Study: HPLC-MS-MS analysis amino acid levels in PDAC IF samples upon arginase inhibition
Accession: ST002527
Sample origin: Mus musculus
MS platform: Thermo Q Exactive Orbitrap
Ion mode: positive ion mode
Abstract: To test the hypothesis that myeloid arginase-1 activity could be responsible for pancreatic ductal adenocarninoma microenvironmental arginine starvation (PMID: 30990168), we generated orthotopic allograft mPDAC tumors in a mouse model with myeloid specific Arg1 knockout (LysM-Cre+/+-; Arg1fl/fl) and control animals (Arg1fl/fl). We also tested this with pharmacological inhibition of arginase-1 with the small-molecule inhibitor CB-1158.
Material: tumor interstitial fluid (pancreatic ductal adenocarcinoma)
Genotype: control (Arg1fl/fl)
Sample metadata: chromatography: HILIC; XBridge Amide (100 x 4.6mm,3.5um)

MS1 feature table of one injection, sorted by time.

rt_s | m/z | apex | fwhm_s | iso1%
392 | 201.0375 | 6.7e4 | 16 | -
392 | 194.9820 | 6.5e4 | 10 | -
392 | 147.1622 | 6.4e4 | 27 | -
392 | 104.1069 | 5.5e4 | 41 | -
392 | 218.0445 | 5.1e4 | 14 | -
392 | 321.1587 | 4.8e4 | 6 | -
392 | 497.4787 | 4.7e4 | 20 | 56
392 | 284.2329 | 4.5e4 | 32 | -
392 | 262.1056 | 4.4e4 | 7 | -
392 | 329.9092 | 4.2e4 | 6 | -
392 | 208.9972 | 3.8e4 | 6 | -
392 | 272.1852 | 3.8e4 | 7 | -
392 | 313.9355 | 3.7e4 | 7 | -
392 | 156.1494 | 3.5e4 | 25 | -
392 | 164.1282 | 3.5e4 | 20 | -
392 | 91.0519 | 3.0e4 | 25 | -
392 | 163.0337 | 2.8e4 | 7 | -
392 | 204.0268 | 2.6e4 | 13 | -
392 | 234.0502 | 2.6e4 | 6 | -
392 | 334.6928 | 2.4e4 | 12 | -
393 | 219.0398 | 5.3e5 | 12 | -
393 | 170.1287 | 4.7e5 | 26 | -
393 | 203.0623 | 4.4e5 | 12 | 10
393 | 121.0396 | 3.4e5 | 9 | -
393 | 255.9770 | 2.8e5 | 7 | -
393 | 111.5367 | 2.7e5 | 9 | -
393 | 298.1410 | 2.3e5 | 7 | -
393 | 130.5425 | 1.7e5 | 9 | -
393 | 83.0216 | 1.5e5 | 10 | -
393 | 282.1671 | 1.3e5 | 6 | -
393 | 236.0219 | 9.4e4 | 13 | -
393 | 109.5316 | 8.7e4 | 9 | -
393 | 231.0673 | 8.4e4 | 6 | -
393 | 321.0591 | 7.9e4 | 9 | -
393 | 224.0291 | 7.0e4 | 9 | -
393 | 244.0887 | 6.8e4 | 13 | -
393 | 139.0177 | 5.8e4 | 42 | -
393 | 243.2176 | 4.6e4 | 31 | -
393 | 122.5536 | 4.5e4 | 6 | -
393 | 116.1181 | 4.2e4 | 7 | -
